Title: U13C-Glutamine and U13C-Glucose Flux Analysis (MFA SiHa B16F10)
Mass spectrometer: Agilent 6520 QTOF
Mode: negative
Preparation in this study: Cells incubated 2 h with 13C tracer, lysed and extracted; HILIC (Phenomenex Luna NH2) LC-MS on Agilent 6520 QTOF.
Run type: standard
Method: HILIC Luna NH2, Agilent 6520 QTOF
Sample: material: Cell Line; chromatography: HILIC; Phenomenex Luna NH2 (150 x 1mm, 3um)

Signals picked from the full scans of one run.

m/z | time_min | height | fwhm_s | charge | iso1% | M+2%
504.518 | 20.06 | 1.8e3 | 25 | - | - | -
248.972 | 20.06 | 1.3e3 | 28 | - | - | -
486.020 | 20.06 | 1.1e3 | 11 | - | - | -
395.546 | 20.08 | 2.0e3 | 18 | - | - | -
402.551 | 20.08 | 1.9e3 | 22 | - | - | -
463.526 | 20.08 | 1.7e3 | 24 | - | - | -
495.524 | 20.08 | 1.5e3 | 11 | - | - | -
399.536 | 20.10 | 1.1e3 | 15 | - | - | -
448.995 | 20.10 | 1.1e3 | 7 | - | - | -
241.011 | 20.10 | 9.8e2 | 9 | - | - | -
453.533 | 20.11 | 2.4e3 | 14 | - | - | -
259.022 | 20.11 | 2.2e3 | 23 | - | - | -
502.930 | 20.11 | 1.6e3 | 15 | - | - | -
290.970 | 20.11 | 1.6e3 | 33 | - | - | -
474.535 | 20.11 | 1.3e3 | 29 | - | - | -
211.076 | 20.11 | 1.3e3 | 7 | - | - | -
792.091 | 20.11 | 1.1e3 | 13 | - | - | -
540.513 | 20.11 | 1.0e3 | 11 | - | - | -
248.976 | 20.13 | 1.6e3 | 19 | - | - | -
551.010 | 20.13 | 1.3e3 | 12 | - | - | -
406.551 | 20.13 | 1.1e3 | 5 | - | - | -
318.152 | 20.13 | 1.1e3 | 8 | - | - | -
465.526 | 20.15 | 1.8e3 | 18 | - | - | -
485.531 | 20.15 | 1.7e3 | 13 | - | - | -
246.972 | 20.15 | 1.7e3 | 15 | - | - | -
456.526 | 20.15 | 1.6e3 | 21 | - | - | -
196.997 | 20.15 | 1.5e3 | 12 | - | - | -
391.544 | 20.15 | 1.4e3 | 16 | - | - | -
389.542 | 20.15 | 1.3e3 | 13 | - | - | -
800.062 | 20.15 | 1.2e3 | 22 | - | - | -
433.286 | 20.15 | 1.0e3 | 13 | - | - | -
758.064 | 20.16 | 2.0e3 | 21 | - | - | -
541.994 | 20.16 | 1.3e3 | 14 | - | - | -
289.057 | 20.16 | 1.3e3 | 5 | - | - | -
418.250 | 20.16 | 1.1e3 | 180 | - | - | -
495.515 | 20.18 | 2.0e3 | 12 | - | - | -
193.057 | 20.18 | 2.0e3 | 26 | - | - | -
399.532 | 20.18 | 1.9e3 | 15 | - | - | -
353.860 | 20.18 | 1.5e3 | 51 | - | - | -
396.541 | 20.18 | 1.3e3 | 13 | - | - | -
175.959 | 20.20 | 1.2e3 | 42 | - | - | -
337.062 | 20.20 | 1.1e3 | 9 | - | - | -
397.037 | 20.20 | 1.1e3 | 16 | - | - | -
444.956 | 20.21 | 2.3e3 | 27 | - | - | -
320.025 | 20.21 | 2.0e3 | 20 | - | - | -
417.537 | 20.21 | 1.8e3 | 25 | - | - | -
196.906 | 20.21 | 1.6e3 | 19 | - | - | -
211.078 | 20.23 | 1.6e3 | 12 | - | - | -
196.999 | 20.23 | 1.5e3 | 4 | - | - | -
448.994 | 20.23 | 1.1e3 | 10 | - | - | -
256.962 | 20.23 | 1.0e3 | 9 | - | - | -
465.286 | 20.23 | 9.9e2 | 60 | - | - | -
317.507 | 20.25 | 1.9e3 | 21 | - | - | -
427.026 | 20.25 | 1.1e3 | 9 | - | - | -
521.851 | 20.25 | 1.0e3 | 13 | - | - | -
98.955 | 20.25 | 1.0e3 | 27 | - | - | -
275.110 | 20.26 | 1.9e3 | 12 | - | - | -
818.068 | 20.26 | 1.8e3 | 24 | - | - | -
393.545 | 20.26 | 1.7e3 | 43 | - | - | -
491.531 | 20.26 | 1.4e3 | 7 | - | - | -
270.949 | 20.26 | 1.1e3 | 19 | - | - | -
411.033 | 20.26 | 1.1e3 | 21 | - | - | -
381.549 | 20.26 | 1.0e3 | 22 | - | - | -
254.910 | 20.28 | 1.5e3 | 22 | - | - | -
362.051 | 20.28 | 1.4e3 | 38 | - | - | -
226.948 | 20.28 | 1.3e3 | 32 | - | - | -
623.968 | 20.28 | 1.0e3 | 13 | - | - | -
636.017 | 20.30 | 1.8e3 | 17 | - | - | -
604.817 | 20.30 | 1.3e3 | 22 | - | - | -
499.524 | 20.30 | 1.0e3 | 8 | - | - | -
412.537 | 20.31 | 2.6e3 | 27 | 2 | 55 | -
469.524 | 20.31 | 1.5e3 | 30 | 2 | 54 | -
624.826 | 20.31 | 1.3e3 | 21 | - | - | -
426.541 | 20.31 | 1.3e3 | 20 | - | - | -
864.750 | 20.31 | 1.1e3 | 10 | - | - | -
790.059 | 20.33 | 1.7e3 | 24 | - | - | -
410.532 | 20.33 | 1.7e3 | 24 | - | - | -
479.998 | 20.33 | 1.4e3 | 8 | - | - | -
448.990 | 20.33 | 1.2e3 | 34 | - | - | -
275.886 | 20.33 | 1.1e3 | 13 | - | - | -
822.062 | 20.35 | 2.1e3 | 20 | - | - | -
788.073 | 20.35 | 1.9e3 | 23 | - | - | -
562.859 | 20.35 | 1.9e3 | 18 | - | - | -
375.535 | 20.35 | 1.0e3 | 8 | - | - | -
404.234 | 20.36 | 1.6e3 | 37 | - | - | -
254.955 | 20.36 | 1.4e3 | 18 | - | - | -
304.171 | 20.36 | 1.2e3 | 85 | - | - | -
176.934 | 20.36 | 1.2e3 | 17 | - | - | -
272.888 | 20.38 | 2.1e3 | 11 | - | - | -
441.009 | 20.38 | 1.8e3 | 11 | 2 | 31 | -
196.910 | 20.38 | 1.8e3 | 8 | - | - | -
265.009 | 20.38 | 1.7e3 | 7 | - | - | -
480.003 | 20.38 | 1.5e3 | 16 | - | - | -
421.525 | 20.38 | 1.4e3 | 21 | - | - | -
458.524 | 20.38 | 1.4e3 | 23 | - | - | -
229.017 | 20.38 | 1.3e3 | 8 | - | - | -
497.512 | 20.38 | 1.1e3 | 11 | - | - | -
609.029 | 20.40 | 2.5e3 | 24 | 1 | 32 | -
345.013 | 20.40 | 1.8e3 | 14 | - | - | -
335.067 | 20.40 | 1.7e3 | 19 | - | - | -
373.040 | 20.40 | 1.7e3 | 18 | - | - | -
402.025 | 20.40 | 1.5e3 | 10 | - | - | -
787.042 | 20.40 | 1.3e3 | 20 | - | - | -
435.537 | 20.40 | 1.2e3 | 21 | - | - | -
304.174 | 20.41 | 1.2e3 | 19 | - | - | -
558.066 | 20.43 | 2.5e3 | 184 | - | - | -
451.525 | 20.43 | 2.1e3 | 20 | - | - | -
360.951 | 20.45 | 1.3e3 | 20 | - | - | -
330.908 | 20.45 | 1.2e3 | 17 | - | - | -
476.297 | 20.45 | 1.1e3 | 25 | - | - | -
459.022 | 20.45 | 9.9e2 | 9 | - | - | -
377.188 | 20.45 | 9.7e2 | 21 | - | - | -
806.988 | 20.46 | 1.4e3 | 91 | - | - | -
639.792 | 20.46 | 1.3e3 | 10 | - | - | -
177.042 | 20.48 | 1.7e3 | 28 | - | - | -
384.970 | 20.48 | 1.3e3 | 63 | - | - | -
382.907 | 20.48 | 1.2e3 | 29 | - | - | -
235.114 | 20.48 | 1.2e3 | 23 | - | - | -
193.057 | 20.50 | 2.1e3 | 11 | - | - | -
657.793 | 20.50 | 1.3e3 | 25 | - | - | -
447.276 | 20.51 | 1.5e3 | 116 | - | - | -
134.977 | 20.51 | 1.0e3 | 74 | - | - | -
146.034 | 20.51 | 9.5e2 | 10 | - | - | -
195.038 | 20.53 | 1.9e3 | 9 | - | - | -
514.949 | 20.53 | 1.5e3 | 47 | - | - | -
254.952 | 20.53 | 1.1e3 | 11 | - | - | -
362.916 | 20.53 | 1.1e3 | 6 | - | - | -
356.000 | 20.53 | 9.9e2 | 25 | - | - | -
261.130 | 20.55 | 1.5e3 | 57 | - | - | -
248.975 | 20.55 | 1.2e3 | 8 | - | - | -
276.885 | 20.55 | 1.1e3 | 34 | - | - | -
320.166 | 20.55 | 1.1e3 | 21 | - | - | -
252.925 | 20.56 | 1.1e3 | 16 | - | - | -
340.903 | 20.58 | 1.4e3 | 8 | - | - | -
612.789 | 20.58 | 1.1e3 | 77 | - | - | -
433.289 | 20.58 | 1.1e3 | 31 | - | - | -
195.036 | 20.60 | 2.4e3 | 125 | - | - | -
195.909 | 20.60 | 1.2e3 | 11 | - | - | -
489.301 | 20.60 | 9.8e2 | 20 | - | - | -
419.088 | 20.61 | 1.0e3 | 8 | - | - | -
275.883 | 20.63 | 1.5e3 | 38 | - | - | -
561.840 | 20.63 | 1.2e3 | 18 | - | - | -
726.801 | 20.63 | 1.2e3 | 10 | - | - | -
702.805 | 20.63 | 1.1e3 | 6 | - | - | -
435.977 | 20.63 | 9.8e2 | 67 | - | - | -
640.787 | 20.65 | 1.2e3 | 37 | - | - | -
291.103 | 20.65 | 1.2e3 | 6 | - | - | -
519.331 | 20.65 | 1.1e3 | 45 | - | - | -
516.843 | 20.65 | 1.1e3 | 16 | - | - | -
196.999 | 20.66 | 2.0e3 | 25 | - | - | -
437.973 | 20.66 | 1.5e3 | 110 | - | - | -
362.907 | 20.66 | 1.4e3 | 13 | - | - | -
304.175 | 20.66 | 1.2e3 | 9 | - | - | -
838.747 | 20.66 | 1.2e3 | 23 | 1 | 48 | -
485.992 | 20.66 | 1.1e3 | 17 | - | - | -
397.556 | 20.66 | 9.6e2 | 7 | - | - | -
295.890 | 20.66 | 9.5e2 | 24 | - | - | -
444.955 | 20.68 | 2.2e3 | 78 | 1 | 33 | -
192.072 | 20.68 | 2.0e3 | 137 | - | - | -
276.882 | 20.68 | 1.3e3 | 24 | - | - | -
357.999 | 20.68 | 1.2e3 | 100 | - | - | -
289.054 | 20.70 | 1.8e3 | 36 | - | - | -
462.969 | 20.70 | 1.2e3 | 56 | - | - | -
390.967 | 20.70 | 1.0e3 | 21 | - | - | -
270.951 | 20.70 | 9.7e2 | 13 | - | - | -
422.868 | 20.71 | 1.3e3 | 32 | - | - | -
211.081 | 20.71 | 1.2e3 | 33 | - | - | -
350.918 | 20.71 | 1.2e3 | 24 | - | - | -
276.936 | 20.71 | 1.1e3 | 23 | - | - | -
334.148 | 20.73 | 1.3e3 | 50 | - | - | -
319.014 | 20.73 | 1.1e3 | 13 | - | - | -
418.255 | 20.73 | 9.9e2 | 12 | - | - | -
177.041 | 20.75 | 1.8e3 | 9 | - | - | -
447.270 | 20.75 | 1.2e3 | 6 | - | - | -
263.107 | 20.75 | 1.2e3 | 8 | - | - | -
235.112 | 20.75 | 1.2e3 | 16 | - | - | -
502.840 | 20.76 | 2.5e3 | 36 | - | - | -
449.290 | 20.76 | 1.8e3 | 105 | - | - | -
761.770 | 20.76 | 1.5e3 | 46 | - | - | -
254.910 | 20.78 | 1.8e3 | 22 | - | - | -
448.997 | 20.78 | 1.3e3 | 13 | - | - | -
297.029 | 20.78 | 1.2e3 | 58 | - | - | -
485.987 | 20.78 | 9.6e2 | 7 | - | - | -
399.867 | 20.80 | 2.4e3 | 50 | - | - | -
372.975 | 20.80 | 1.7e3 | 7 | - | - | -
473.291 | 20.80 | 1.4e3 | 145 | - | - | -
607.383 | 20.80 | 1.2e3 | 113 | - | - | -
438.961 | 20.80 | 1.2e3 | 5 | - | - | -
217.105 | 20.80 | 1.0e3 | 37 | - | - | -
419.013 | 20.80 | 9.6e2 | 14 | - | - | -
196.995 | 20.81 | 1.9e3 | 10 | - | - | -
463.276 | 20.81 | 1.2e3 | 60 | - | - | -
514.943 | 20.81 | 9.8e2 | 8 | - | - | -
838.753 | 20.81 | 9.5e2 | 12 | - | - | -
186.977 | 20.83 | 2.6e3 | 57 | - | - | -
489.293 | 20.83 | 1.1e3 | 58 | - | - | -
316.932 | 20.83 | 9.9e2 | 14 | - | - | -
865.743 | 20.83 | 9.8e2 | 34 | - | - | -
455.838 | 20.85 | 2.5e3 | 51 | - | - | -
272.886 | 20.85 | 2.4e3 | 115 | - | - | -
